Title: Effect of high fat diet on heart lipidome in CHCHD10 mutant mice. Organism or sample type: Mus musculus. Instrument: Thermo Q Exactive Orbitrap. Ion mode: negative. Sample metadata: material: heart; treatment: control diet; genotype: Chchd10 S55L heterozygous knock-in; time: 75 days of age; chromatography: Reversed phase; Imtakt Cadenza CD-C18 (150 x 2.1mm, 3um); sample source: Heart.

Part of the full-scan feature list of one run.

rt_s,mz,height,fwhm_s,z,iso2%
1249,208.168,6.7e4,9,-,-
1249,831.044,6.0e4,9,-,-
1249,750.581,5.4e4,15,-,-
1249,1138.738,4.4e4,10,-,-
1249,1193.780,4.4e4,12,-,-
1250,704.561,3.5e5,7,1,-
1250,912.670,3.0e5,12,-,-
1250,915.629,2.9e5,22,-,-
1250,883.692,1.8e5,10,1,-
1250,972.740,1.7e5,12,1,-
1250,784.585,1.6e5,9,1,-
1250,890.622,1.6e5,12,-,-
1250,894.622,1.5e5,12,1,-
1250,883.628,1.3e5,14,1,43
1250,987.710,8.1e4,8,2,-
1250,832.297,7.8e4,9,1,-
1250,979.591,7.1e4,11,-,-
1250,723.579,5.6e4,5,-,-
1250,1097.828,4.9e4,11,-,-
1250,652.947,4.4e4,8,-,-
1250,1467.976,4.2e4,19,-,-
1252,840.657,2.6e5,13,1,15
1252,961.619,2.0e5,12,1,23
1252,980.595,8.4e4,9,1,-
1252,1568.254,8.3e4,14,1,-
1252,799.568,4.7e4,9,-,-
1252,1166.763,4.2e4,8,-,-
1253,967.635,5.0e5,14,1,23
1254,889.619,2.7e5,14,-,-
1254,1215.783,2.0e5,25,-,-
1254,984.625,1.9e5,14,1,21
1254,891.621,1.3e5,13,-,-
1254,983.615,1.1e5,22,-,-
1254,1035.624,1.1e5,14,1,23
1254,957.606,9.8e4,13,-,-
1254,792.593,9.1e4,9,-,-
1254,1018.595,7.8e4,11,1,43
1254,1001.615,5.3e4,12,-,-
1255,848.581,1.2e5,12,-,-
1255,1052.614,7.9e4,13,-,-
